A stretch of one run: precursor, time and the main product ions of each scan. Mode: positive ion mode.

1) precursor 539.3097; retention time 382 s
483.2464	100
104.1113	42
484.2490	8
539.3106	8
502.3274	6
337.2726	5
146.9847	3

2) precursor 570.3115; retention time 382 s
520.3366	100
184.0740	72
521.3431	32
104.1133	30
185.0762	11
465.2607	11
522.3364	9
266.0352	6
502.3259	6
523.2961	5
412.2300	5
313.2787	5
466.2584	4
500.2196	4

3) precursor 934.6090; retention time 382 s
542.3181	100
543.3229	29
104.1119	13
483.2430	11
544.3273	4
520.3372	4

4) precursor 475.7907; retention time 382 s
184.0749	100
449.2563	61
104.1108	41
337.2076	40
306.2802	38
467.2652	34
240.0984	32
431.2399	30
473.1959	28
337.2742	28
450.2686	26
415.2833	24
280.1490	22
455.1878	19

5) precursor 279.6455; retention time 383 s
184.0750	100
104.1106	49
216.9790	38
190.9638	26
228.9784	22
125.0031	22
112.9948	21
149.0143	14
198.9673	12
136.9338	10
131.0043	9
210.9710	8
192.9588	8
172.9561	8

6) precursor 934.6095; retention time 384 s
542.3188	100
543.3254	31
104.1107	17
483.2459	9
520.3337	5
484.2517	4
544.3264	3
192.0698	3

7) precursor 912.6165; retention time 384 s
520.3364	100
542.3202	26
521.3419	26
104.1115	12
184.0750	11
543.3168	9
522.3456	7
483.2469	7
502.3256	4

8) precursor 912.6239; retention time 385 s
520.3359	100
521.3376	32
104.1106	29
542.3220	29
184.0756	24
522.3408	9
543.3142	9
483.2582	8
520.2593	7
610.7448	6
481.3315	6
395.2966	5
483.2390	5
645.5731	5

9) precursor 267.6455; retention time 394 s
184.0740	100
104.1111	49
216.9805	37
190.9641	22
198.9698	20
86.1022	13
125.0013	13
136.9331	13
228.9807	12
180.9600	12
149.0141	11
112.9949	9
217.9842	9
172.9565	9

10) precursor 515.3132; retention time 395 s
459.2461	100
104.1108	48
460.2457	7
313.2713	7
146.9835	6
478.3251	5

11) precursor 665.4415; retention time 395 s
665.4434	100
104.1102	12
459.2525	9
184.0746	6
175.1011	5
282.2653	5
216.1838	5
496.3377	5
570.2601	5
143.1045	5
391.2519	4
623.0298	4
393.2594	4
365.2017	4

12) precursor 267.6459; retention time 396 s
184.0755	100
104.1098	45
216.9796	37
190.9652	36
163.0159	18
149.0142	17
86.1017	17
112.9934	16
136.9321	15
172.9517	15
125.0043	13
228.9749	11
198.9642	10
154.9483	10

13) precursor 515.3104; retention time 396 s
459.2468	100
104.1116	42
146.9841	9
313.2746	8
460.2493	8
513.3076	7
86.1010	6
513.3452	6
184.0738	5
478.3330	4

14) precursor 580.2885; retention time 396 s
577.3900	100
578.3929	90
104.1106	46
192.0666	16
146.0621	16
184.0757	11
437.1970	10
355.2578	9
174.0583	8
180.9552	8
478.2534	8
259.1181	7
409.3354	7
331.2123	7

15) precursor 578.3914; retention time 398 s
104.1116	100
578.3933	91
576.3675	38
146.0600	37
355.2642	22
216.9769	21
319.1434	21
478.2555	18
449.1974	18
201.1607	17
141.0206	17
161.1375	17
537.2490	16
461.2510	16

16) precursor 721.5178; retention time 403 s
351.2523	100
393.2595	70
394.2557	22
352.2508	18
357.2797	10
349.2337	10
135.0085	8
719.4457	7
235.1498	7
177.0578	7
393.1937	6
265.1606	6
203.0016	6
347.2281	6

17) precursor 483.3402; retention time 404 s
483.3456	100
184.0770	15
313.2735	11
437.2544	6
481.3246	5
104.1085	5
86.1012	5
105.0778	4
111.0838	4
437.2900	4
320.9113	3
381.2071	3
314.2743	3
308.2867	3

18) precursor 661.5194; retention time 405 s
279.2314	100
297.2388	20
280.2336	19
261.2273	18
109.1045	12
104.1107	10
147.1184	8
243.2106	7
393.2648	7
179.1436	7
311.2531	6
123.1149	5
329.2621	5
262.2305	5

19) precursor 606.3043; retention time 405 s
104.1110	100
230.0443	34
475.2087	19
184.0768	17
560.2971	17
504.2762	16
485.2753	14
216.9814	14
604.3109	12
105.1134	12
393.2480	12
231.0470	9
279.2314	8
109.1086	7

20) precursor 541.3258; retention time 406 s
485.2617	100
104.1105	46
539.3188	44
486.2621	10
483.2410	7
541.3232	7
146.9850	6
339.2880	6
504.3387	6
86.1011	5
539.2577	4
191.1093	4

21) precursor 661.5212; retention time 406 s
279.2317	100
297.2410	20
261.2191	16
280.2340	14
95.0902	11
262.2258	8
109.1049	7
179.1412	6
298.2433	6
177.1673	5
155.1078	5
187.1476	5
137.1348	4
161.1308	4

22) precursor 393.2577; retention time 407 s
393.2603	100
353.1953	13
335.1812	12
107.0860	6
253.0019	5
209.0810	5
333.2181	5
95.0828	5
254.0725	5
147.1200	5
153.9995	5
240.0571	4
279.2385	4
188.0729	4

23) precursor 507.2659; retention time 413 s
184.0755	100
104.1104	39
125.0030	18
176.9965	14
195.0030	12
137.1409	10
492.3396	9
165.0944	9
258.1078	9
185.0808	9
507.2733	8
132.9967	7
93.0732	7
149.0991	7

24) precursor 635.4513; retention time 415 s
355.2135	100
337.2049	70
356.2177	21
338.2056	12
339.1958	4

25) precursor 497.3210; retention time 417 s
497.3193	100
184.0751	50
95.0910	9
165.0933	8
495.3025	7
495.3422	7
185.1359	5
133.0037	5
107.0912	5
243.0951	5
219.1473	5
142.9998	5
368.2217	5
208.0614	5

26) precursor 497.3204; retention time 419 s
497.3206	100
184.0764	47
104.1111	18
324.1920	7
495.2999	6
191.1065	5
186.1221	5
151.0781	4
203.1044	4
215.0701	4
194.9998	4
278.1669	4
495.3636	4
109.1083	4

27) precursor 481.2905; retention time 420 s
317.2453	100
187.0358	70
310.1389	30
453.1985	28
262.1102	27
343.2225	27
311.1822	26
479.2603	26
356.1464	25
479.3101	25
163.1175	23
217.0422	23
113.0639	22
333.2383	22

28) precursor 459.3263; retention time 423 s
459.3291	100
151.0780	12
247.1765	4
191.1016	4
97.0732	4
152.0206	4
298.1410	3
165.0902	3
185.0422	3
177.1302	3
195.0671	3
211.0960	3
217.1279	3
86.1006	3

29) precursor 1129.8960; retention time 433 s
359.2923	100
360.2957	23
341.2819	10
753.5957	4
361.2993	3

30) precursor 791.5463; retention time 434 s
451.2669	100
791.5483	38
452.2730	24
433.2676	16
415.2504	14
434.2667	8
405.2574	7
359.2902	6
399.2793	6
349.2412	6
493.2579	5
415.2871	5
453.2544	5
397.2432	5

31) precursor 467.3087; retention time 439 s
467.3071	100
317.2424	39
318.2461	13
465.2706	5
421.2740	4
190.9673	3
215.1447	3
353.2714	3
180.1021	3
325.1704	3
302.2444	3
315.2308	3
149.1372	3
436.8910	2

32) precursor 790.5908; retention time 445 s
467.3119	100
468.3112	45
346.2664	12
466.3094	11
375.2453	11
491.2711	9
467.2446	9
465.3020	7
469.3266	6
133.0876	6
345.2496	4
470.3247	4
229.0502	4
159.1357	4

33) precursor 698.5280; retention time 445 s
346.2699	100
375.2488	22
347.2742	22
345.2363	6
376.2592	6
347.2154	4

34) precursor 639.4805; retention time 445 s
357.2303	100
339.2176	51
375.2411	46
639.4869	21
358.2347	20
376.2463	12
346.2751	7
340.2252	5
321.2079	5
322.2123	4
319.2212	3

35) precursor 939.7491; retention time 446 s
639.4852	100
640.4897	39
641.4885	11
357.2225	6
375.2390	4
339.2160	4
358.2349	4
467.3100	3
637.5006	3

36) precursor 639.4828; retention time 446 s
357.2286	100
339.2193	73
375.2394	67
358.2325	37
321.2104	13
346.2713	12
340.2161	12
331.2347	8
341.2064	7
293.2083	6
319.2235	5
376.2441	5
543.2432	4
542.2681	4

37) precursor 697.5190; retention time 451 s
697.5197	100
346.2686	9
346.2356	6
378.0641	5
198.0858	5
178.0608	4
315.2366	4
321.2067	4
399.1915	4
288.9250	4
347.2758	4
509.3903	4
204.1069	4
695.4792	4

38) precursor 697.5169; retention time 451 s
697.5186	100
191.1304	4
346.2694	3
346.2425	2
279.2373	2
586.3265	2
103.0795	2
545.7872	1
288.9171	1
210.1230	1
379.1447	1
409.3017	1
184.0686	1
282.9926	1

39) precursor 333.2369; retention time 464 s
91.0586	100
240.2696	52
241.2737	21
92.0607	14
105.0743	8
231.8653	7
128.0023	6
240.9087	6
109.1073	5
197.0272	5
131.0939	5
227.0912	5

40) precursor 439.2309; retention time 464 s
337.2018	100
319.1929	36
338.2086	16
355.2122	12
320.1973	6
337.1580	4
339.2063	4
338.1714	4

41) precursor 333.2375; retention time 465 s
91.0591	100
240.2664	71
241.2693	19
92.0615	13
91.0384	6
333.2419	5
236.1390	5
149.0946	4

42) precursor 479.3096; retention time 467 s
479.3111	100
395.2506	36
327.1944	35
175.1516	20
107.0942	11
149.0974	11
358.2889	8
326.1713	7
317.1709	6
357.2875	6
396.2514	5
117.0786	5
119.0980	5
156.0672	5

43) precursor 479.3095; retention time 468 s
479.3119	100
187.0363	27
327.1930	22
395.2523	16
326.1959	10
328.1939	10
357.2824	10
339.2744	9
133.1037	7
110.0997	7
109.1041	6
217.1933	6
149.1357	6
461.3088	6

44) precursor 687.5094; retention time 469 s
333.2380	100
377.2669	48
334.2429	17
379.2643	8
103.0777	7
133.0880	7
333.1894	5
378.2803	5
264.9683	4
203.1808	4
262.9221	4
460.2902	4
375.2516	4
493.1623	4

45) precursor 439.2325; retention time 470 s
337.2038	100
319.1928	22
338.2075	19
355.2132	16
320.2022	7
319.1559	6
199.1477	4
199.1138	4
109.1059	3
177.0105	3

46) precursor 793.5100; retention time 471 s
337.2042	100
393.2303	87
439.2365	34
319.1939	18
440.2371	16
338.2091	15
355.2170	11
394.2331	9
377.2634	5
356.2158	4
411.2394	3

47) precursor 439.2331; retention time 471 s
337.2045	100
319.1912	31
338.2061	24
355.2172	20
320.1956	11
281.1448	4
356.2116	4
319.1376	3
360.2151	3
251.1198	3
121.1068	3

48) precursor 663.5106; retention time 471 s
377.2645	100
378.2691	23
309.2413	13
309.1297	8
133.0927	4
309.1713	3
367.2431	3

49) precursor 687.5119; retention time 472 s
377.2658	100
333.2411	79
378.2690	36
334.2431	12
89.0667	8
331.2282	6
291.1958	5
335.2549	4
135.0047	4
373.2089	4
211.1046	4
147.1053	4
378.2245	4
133.0887	4

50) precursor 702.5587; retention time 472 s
348.2845	100
377.2646	47
349.2871	26
378.2700	13
346.2694	5
350.2902	4

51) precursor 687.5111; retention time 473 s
377.2638	100
335.2558	26
333.2378	19
133.0884	17
378.2733	15
331.2212	12
377.2219	9
336.2553	8
135.0016	8
103.0816	7
147.1002	7
173.1145	6
348.2863	6
365.2088	6

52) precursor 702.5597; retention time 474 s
348.2858	100
377.2663	38
349.2893	28
378.2722	7
347.1947	3

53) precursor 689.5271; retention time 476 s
377.2640	100
378.2678	21
335.2534	21
336.2558	7
335.1804	5
317.1787	5
323.1957	5
379.2695	3

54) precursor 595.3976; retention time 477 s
335.1865	100
317.1759	88
336.1904	20
318.1846	12
464.2916	5

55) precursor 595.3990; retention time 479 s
335.1859	100
317.1773	67
336.1855	35
318.1783	14
135.1201	11
463.2780	9
179.0572	9
239.0950	9
464.2826	8
147.0681	8
193.0753	7
323.1902	7
271.1505	7
462.2663	7

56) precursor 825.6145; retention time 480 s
471.3409	100
472.3478	19
470.3318	13
473.3482	13
135.0033	10
323.1920	10
335.1902	7
133.0897	7
377.2828	7
336.1891	7
193.1357	7
187.1323	6
191.1334	6
710.0234	6

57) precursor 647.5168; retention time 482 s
335.2526	100
336.2551	16
332.2280	11
331.2223	7
337.2615	5
333.2368	3

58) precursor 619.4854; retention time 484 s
307.2218	100
335.2576	30
540.0015	18
308.2291	16
336.2593	15
558.0103	15
311.2115	13
333.2421	12
477.9835	9
331.2205	9
309.1288	8
332.2221	7
189.1358	7
297.1396	6

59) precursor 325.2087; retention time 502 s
186.2224	100
187.2270	16
107.0526	12
91.0613	11
184.2102	9
124.1285	7
133.1044	7
176.1511	7
109.0699	6
111.0911	6

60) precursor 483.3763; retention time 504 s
483.3755	100
481.3276	12
177.1165	10
321.2803	10
109.1089	10
454.3769	8
209.0858	7
133.1122	6
145.0668	6
481.2849	6
237.1269	6
191.1042	6
437.3178	5
121.1071	5

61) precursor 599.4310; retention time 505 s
337.2022	100
319.1909	31
338.2102	27
355.2131	11
337.1651	9
325.2075	6
251.1287	5
486.2723	5
356.2165	5
320.1950	4
133.0877	4
278.1401	3
312.3264	3
151.1216	3

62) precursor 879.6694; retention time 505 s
337.2021	100
338.2043	20
355.2124	17
177.1154	10
319.1938	9
205.1413	9
133.0885	6
337.1594	5
279.1741	5
101.0650	5
295.2249	4
89.0638	4
191.1333	4
207.1499	3

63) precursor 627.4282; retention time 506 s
325.2089	100
297.2776	27
326.2126	20
247.2382	10
265.2556	9
327.2098	8
319.1603	7
337.2061	6
135.1184	5
197.0773	5
419.2601	4
180.0847	4
253.1062	4
205.1961	4

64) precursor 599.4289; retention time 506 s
337.2049	100
338.2077	30
355.2089	11
319.1920	9
319.1405	8
320.1935	8
335.1743	7
486.2654	6
149.0982	6
103.0840	6
283.1126	6
198.0784	6
325.2041	6
527.3173	5

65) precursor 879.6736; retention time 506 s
337.2010	100
338.2064	29
319.1970	17
355.2121	14
133.0923	14
89.0613	13
145.1203	10
267.1181	8
173.1544	7
339.2122	7
601.4296	7
235.1515	6
335.1964	6
222.1556	6

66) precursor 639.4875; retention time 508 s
325.2076	100
326.2128	19
133.0900	11
337.2672	9
338.2675	8
181.1328	7
323.1429	7
405.2143	7
250.1770	7
326.1645	6
205.1495	6
199.1006	6
283.2658	6
327.1498	6

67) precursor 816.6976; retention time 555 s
184.0737	100
191.1279	49
89.0637	33
133.0878	31
173.1208	21
177.1155	21
147.0998	21
103.0788	21
816.6884	20
219.1545	19
235.1544	19
101.0667	19
213.1094	18
205.1425	18

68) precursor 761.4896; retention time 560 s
191.1275	100
177.1120	58
147.1055	56
133.0889	54
205.1414	51
213.1099	28
215.1438	23
489.3028	19
89.0639	19
199.0952	19
271.1504	18
145.1233	18
252.1628	18
157.1242	17

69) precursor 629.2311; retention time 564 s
331.0987	100
343.1018	20
332.1058	16
177.1128	9
147.1062	5
251.1302	5
186.1501	5
132.9909	5
141.0949	4
213.1142	4
263.0488	4
158.9679	4
194.0858	4
255.2067	4

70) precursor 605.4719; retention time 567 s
605.4733	100
307.2227	42
321.2399	25
176.0832	5
322.2532	5
181.0863	5
321.1252	5
209.0728	4
195.0986	4
602.5257	4
424.1554	4
479.2919	4
603.4454	4

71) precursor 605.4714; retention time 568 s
605.4731	100
307.2217	39
321.2374	18
308.2241	11
309.1215	11
322.2483	9
277.1320	3
352.8201	3
603.4424	3
237.0670	3
545.7505	3
391.2433	3
175.0688	3
249.1731	3

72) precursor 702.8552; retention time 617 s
226.9497	100
158.9664	14
362.9232	12
699.5221	11
430.9171	10
622.4019	9
294.9435	9
213.1103	8
299.1804	8
157.1234	8
117.0951	7
633.4711	7
679.5038	7
351.2221	7

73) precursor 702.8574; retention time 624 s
226.9504	100
158.9653	33
362.9277	20
117.0944	16
447.3028	14
294.9386	13
448.3089	11
389.2632	10
90.9831	10
213.1145	10
157.1267	9
395.2558	8
87.0499	8
199.0953	7

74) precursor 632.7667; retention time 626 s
226.9529	100
362.9312	39
430.9178	20
158.9670	14
216.9281	9
431.9094	8
517.4739	8
239.1196	7
458.2236	6
291.1141	6
607.4356	6
197.0936	6
361.1782	6
440.9722	6

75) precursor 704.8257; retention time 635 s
226.9515	100
362.9265	55
430.9138	32
294.9389	23
117.0950	15
447.2872	14
621.4136	10
389.2380	10
298.9771	9
177.1113	8
115.0780	8
157.1006	8
622.4100	8
679.4489	8

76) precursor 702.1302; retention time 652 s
226.9502	100
362.9245	50
430.9170	39
157.1239	14
175.1314	13
99.0816	12
158.9694	12
389.2721	12
233.1830	11
294.9301	11
239.1233	8
139.0739	8
273.1883	8
222.1509	8

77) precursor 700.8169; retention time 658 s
226.9512	100
362.9250	58
430.9132	35
157.1336	11
447.2856	10
192.1293	10
389.2434	9
233.1722	9
270.9759	8
115.0818	8
133.0871	8
255.1560	8
309.1495	8
269.1300	8

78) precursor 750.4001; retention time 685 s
709.3803	100
711.3832	61
710.3849	42
712.3828	24
226.9559	13
270.9846	8
447.2937	8
181.0898	6
475.9409	6
341.2227	6
709.2871	6
215.1412	6
463.2736	6
191.1339	6

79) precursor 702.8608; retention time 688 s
226.9519	100
362.9251	73
430.9069	59
298.9789	13
294.9417	12
158.9622	10
336.9249	9
363.9269	8
700.6293	8
233.1776	8
429.0860	7
237.1151	7
187.1159	7
377.1485	7

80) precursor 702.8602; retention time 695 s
226.9523	100
362.9283	41
430.9166	39
294.9375	19
323.3061	14
209.1188	10
498.9026	10
431.9186	8
298.0284	8
389.2594	7
635.4261	7
177.1245	7
157.1241	7
341.1872	7

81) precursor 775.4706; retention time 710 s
639.4957	100
640.4976	49
226.9563	12
641.4963	11
158.9621	9
573.2247	8
223.0903	8
345.2038	8
311.1720	7
260.1477	7
337.2660	7
439.0414	7
238.9698	6
586.3314	6

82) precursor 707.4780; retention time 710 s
639.4966	100
640.4981	60
641.4941	22
337.2744	17
226.9502	13
495.2577	7
90.9823	7
608.3853	6
303.2307	5
607.4000	5
359.2516	5
351.1783	5
333.1665	5
304.2275	5

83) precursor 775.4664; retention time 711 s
639.4946	100
640.4992	28
641.5013	15
226.9478	10
158.9683	6
243.0235	5
293.1353	5
755.5164	5
231.1354	4
505.2120	4
641.4559	4
471.3272	4
177.1176	4
296.9952	4

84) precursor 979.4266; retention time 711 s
226.9532	100
362.9241	18
158.9669	16
498.8894	5
227.0838	4
193.0686	4
571.3156	3
227.9581	3
189.0511	3
337.1909	3
435.0994	3

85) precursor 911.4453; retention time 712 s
226.9508	100
294.9434	12
158.9659	10
430.9174	6
258.1711	5
498.9087	4
115.1183	4
134.0071	4
446.9028	4
153.0568	4
103.0166	4
610.9376	3
239.0369	3
640.5141	3

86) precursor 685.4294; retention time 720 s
685.4336	100

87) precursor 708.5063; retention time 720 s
551.3248	100
607.3881	88
663.4487	67
608.3900	55
495.2597	49
664.4495	29
496.2617	25
552.3287	22
609.3860	11
230.9829	10
270.9743	10
439.1987	7
553.3339	7
226.9479	7

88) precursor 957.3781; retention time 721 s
226.9519	100
295.1499	75
294.9327	26
293.1299	23
293.1700	16
297.1345	15
685.4396	14
294.1399	10
158.9662	9
291.1194	9
686.4318	8
296.1619	7
223.1361	6
295.1143	6

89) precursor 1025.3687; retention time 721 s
226.9523	100
365.1426	18
362.9204	17
365.1822	13
367.1722	12
158.9674	12
686.4370	6
361.1397	6
235.1276	5
361.2334	5
483.2675	4
357.2028	4
209.0784	4
367.1011	4

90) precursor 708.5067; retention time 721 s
495.2643	100
607.3832	84
551.3267	76
663.4542	52
608.3823	46
496.2615	33
552.3201	30
664.4530	20
551.2682	15
609.3733	10
610.4117	9
132.9863	9
369.0060	8
383.1296	8

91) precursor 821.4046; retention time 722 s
685.4396	100
686.4306	34
685.3685	17
687.4295	10
688.4439	10
89.0637	9
443.2846	7
387.2487	6
249.0678	6
489.0947	6
158.0910	6
200.0969	6
326.0190	5
103.0118	5

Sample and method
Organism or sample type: Mus musculus
Instrument: maXis 4G
Study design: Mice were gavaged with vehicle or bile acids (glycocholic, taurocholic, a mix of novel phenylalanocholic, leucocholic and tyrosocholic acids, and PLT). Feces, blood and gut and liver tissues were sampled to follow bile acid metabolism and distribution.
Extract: methanol-water (7:3)
Time: time point 1
Material: feces
Treatment: glycocholic acid gavage
Title: Bile acids gavage experiment
